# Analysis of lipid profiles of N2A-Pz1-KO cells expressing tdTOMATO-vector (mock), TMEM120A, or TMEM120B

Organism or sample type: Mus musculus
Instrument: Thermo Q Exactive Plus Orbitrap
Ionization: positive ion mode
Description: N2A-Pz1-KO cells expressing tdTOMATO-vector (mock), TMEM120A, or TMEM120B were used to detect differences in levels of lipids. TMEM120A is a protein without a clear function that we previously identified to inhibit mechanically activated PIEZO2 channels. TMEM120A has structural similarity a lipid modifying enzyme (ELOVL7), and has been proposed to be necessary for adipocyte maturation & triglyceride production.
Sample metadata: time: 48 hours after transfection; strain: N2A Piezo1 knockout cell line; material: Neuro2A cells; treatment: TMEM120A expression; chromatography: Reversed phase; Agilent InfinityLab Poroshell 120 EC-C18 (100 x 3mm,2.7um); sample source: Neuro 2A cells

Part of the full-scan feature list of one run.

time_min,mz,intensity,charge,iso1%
6.16,555.889,2.1e5,1,18
6.49,425.156,3.2e5,-,-
6.51,403.174,1.8e5,-,-
6.54,420.201,2.1e5,1,24
6.56,426.159,7.7e4,-,-
6.57,378.211,1.4e5,-,-
6.59,435.157,1.2e5,1,24
6.59,458.233,9.1e4,-,-
6.60,411.167,7.9e4,-,-
6.61,406.212,3.4e5,1,15
6.61,418.221,3.3e5,1,27
6.61,448.213,1.4e5,1,29
6.61,429.206,7.4e4,-,-
6.61,445.232,2.1e5,-,-
6.61,430.202,2.0e5,1,27
6.61,446.253,1.7e5,1,32
6.61,413.175,7.9e4,1,30
6.62,425.135,3.2e5,1,29
6.62,790.378,1.3e5,1,44
6.62,369.169,1.2e5,1,27
6.63,385.164,1.3e5,1,28
6.63,486.284,7.3e4,1,29
6.64,460.268,7.0e5,1,29
6.65,354.939,2.0e5,-,-
6.65,446.237,8.9e4,-,-
6.67,500.280,1.8e5,1,29
6.68,319.185,6.5e5,1,18
6.68,389.263,1.9e5,1,22
6.68,403.279,1.1e5,1,22
6.70,302.159,2.8e5,1,18
6.71,324.141,9.4e4,-,-
6.74,449.148,1.5e5,-,-
6.76,466.174,3.7e5,1,26
6.77,332.994,1.8e5,-,-
6.86,348.310,1.3e5,1,19
6.87,498.282,4.3e5,1,25
6.87,360.956,8.8e4,-,-
6.91,350.966,8.7e4,-,-
6.93,316.284,8.6e4,-,-
6.94,456.235,1.2e5,-,-
6.97,311.185,3.1e5,1,20
7.00,356.279,1.1e5,-,-
7.01,362.287,2.5e5,1,19
7.01,370.294,1.1e5,-,-
7.02,370.911,1.8e5,-,-
7.03,361.291,1.3e5,-,-
7.04,317.284,4.9e5,1,13
7.04,348.966,2.9e5,-,-
7.06,420.201,1.8e5,-,-
7.06,359.206,7.3e4,1,24
7.17,327.007,7.2e5,1,10
7.19,331.001,2.3e5,1,12
7.19,330.008,7.3e4,-,-
7.19,414.112,1.0e5,-,-
7.20,416.109,9.6e4,-,-
7.35,332.296,3.0e5,-,-
7.35,331.299,8.4e4,-,-
7.36,417.245,8.0e4,1,17
7.37,516.331,5.6e5,1,36
7.37,488.300,2.3e5,-,-
7.38,460.268,6.6e5,1,28
7.38,437.192,3.8e5,1,27
7.38,416.242,3.0e5,-,-
7.38,344.279,7.5e4,-,-
7.39,489.303,8.0e4,1,17
7.40,306.263,1.0e5,1,19
7.41,503.319,3.9e5,-,-
7.42,329.229,8.0e4,-,-
7.44,304.299,6.5e5,1,25
7.44,307.247,2.3e5,1,20
7.45,324.274,1.9e5,-,-
7.46,354.284,2.6e5,-,-
7.46,358.222,8.6e4,-,-
7.63,388.305,1.1e5,1,27
7.67,409.236,3.5e5,1,28
7.67,431.218,1.8e5,1,30
7.68,409.174,4.1e5,1,19
7.68,404.219,2.8e5,1,23
7.68,343.295,1.8e5,-,-
7.69,474.297,3.4e5,1,26
7.69,432.250,1.9e5,-,-
7.69,332.279,7.8e4,-,-
7.70,488.313,3.8e5,1,27
7.72,485.257,8.5e4,-,-
7.75,554.331,8.3e4,1,31
7.75,366.284,7.7e4,-,-
7.76,382.315,3.4e5,-,-
7.76,484.253,2.8e5,-,-
7.76,346.331,8.9e4,-,-
7.78,440.276,1.3e5,1,24
7.78,568.347,7.4e4,1,34
7.79,361.200,1.5e5,-,-
7.79,305.232,1.3e5,-,-
7.79,383.319,7.3e4,-,-
7.80,302.305,6.2e5,1,20
7.80,322.258,2.5e5,-,-
7.81,441.371,1.1e5,1,30
7.82,370.294,1.3e5,1,26
7.83,616.175,3.3e5,1,38
7.83,455.387,2.6e5,1,23
7.83,311.126,1.1e5,-,-
7.84,469.402,1.6e5,1,26
7.84,320.242,1.2e5,-,-
7.84,327.213,1.2e5,1,22
7.84,470.302,8.1e4,1,30
7.88,307.093,4.2e5,-,-
7.90,310.201,2.7e5,1,24
7.92,437.373,2.5e5,-,-
7.92,415.185,1.6e5,1,17
7.95,414.182,6.1e5,-,-
7.95,302.138,4.2e5,-,-
7.95,349.059,1.8e5,1,24
7.95,429.201,1.7e5,-,-
7.95,360.327,1.3e5,-,-
7.95,453.905,1.2e5,-,-
7.95,459.355,1.2e5,1,25
7.95,438.376,9.2e4,2,39
7.95,372.135,8.7e4,1,31
7.97,344.104,1.4e5,1,21
7.98,428.198,5.6e5,-,-
7.98,470.840,8.3e4,-,-
8.01,414.320,1.9e5,1,26
8.01,458.860,1.4e5,-,-
8.01,479.939,1.2e5,-,-
8.01,303.141,9.5e4,-,-
8.02,477.942,2.6e5,-,-
8.02,436.878,2.5e5,-,-
8.02,330.169,1.0e5,-,-
8.02,308.097,8.4e4,-,-
8.02,435.885,1.1e5,-,-
8.03,500.261,4.3e5,1,24
8.03,450.255,9.4e4,-,-
8.04,451.908,4.9e5,1,11
8.04,436.239,1.0e5,-,-
8.05,455.869,1.4e5,-,-
8.07,475.945,3.2e5,1,15
8.07,466.292,9.6e4,1,29
8.08,445.917,7.2e5,1,11
8.08,456.863,5.6e5,1,12
8.08,345.160,2.2e5,-,-
8.08,448.917,1.5e5,-,-
8.08,331.187,1.3e5,1,26
8.08,468.843,1.1e5,-,-
8.08,389.214,3.8e5,-,-
8.08,542.308,1.7e5,-,-
8.08,381.109,1.3e5,-,-
8.10,433.888,2.3e5,-,-
8.10,473.948,1.7e5,-,-
8.10,441.333,1.5e5,1,36
8.11,417.245,2.0e5,-,-
8.12,707.281,2.1e5,-,-
8.12,451.875,9.5e4,-,-
8.14,332.330,5.3e5,1,24
8.14,338.289,9.7e4,-,-
8.14,708.284,9.3e4,-,-
8.15,528.256,9.7e4,-,-
8.16,318.299,1.4e5,-,-
8.17,374.195,1.8e5,-,-
8.18,310.234,1.9e5,-,-
8.20,357.146,9.1e4,-,-
8.21,335.164,1.0e5,-,-
8.21,350.172,1.9e5,1,19
8.21,330.209,1.7e5,-,-
8.22,401.206,8.4e4,-,-
8.23,496.266,5.7e5,1,27
8.24,553.276,8.8e4,-,-
8.24,304.247,7.6e4,-,-
8.25,336.282,8.9e4,-,-
8.26,353.308,2.2e5,-,-
8.26,528.410,7.7e4,-,-
8.27,365.208,1.3e5,-,-
8.28,422.383,1.6e5,1,25
8.28,436.399,1.0e5,-,-
8.30,302.180,7.5e4,-,-
8.31,335.278,3.7e5,-,-
8.31,568.323,8.6e4,-,-
8.32,378.357,5.9e5,1,23
8.33,301.177,3.5e5,-,-
8.33,361.272,2.6e5,-,-
8.34,484.383,1.3e5,1,27
8.35,725.349,4.0e5,-,-
8.35,336.310,1.8e5,-,-
8.36,313.234,6.9e5,1,18
8.36,357.260,1.9e5,-,-
8.36,315.195,1.5e5,-,-
8.36,364.341,1.1e5,-,-
8.36,620.435,9.4e4,-,-
8.36,362.276,9.4e4,-,-
8.37,392.372,2.4e5,1,26
8.37,358.367,1.5e5,-,-
8.38,341.093,1.4e5,-,-
8.39,302.268,5.5e5,-,-
8.39,726.352,2.3e5,1,22
8.39,630.191,1.0e5,-,-
8.40,416.336,4.1e5,1,31
8.40,309.282,5.0e5,1,10
8.40,673.448,1.6e5,1,49
8.40,492.307,1.4e5,-,-
8.40,483.271,7.7e4,-,-
8.41,474.280,3.4e5,-,-
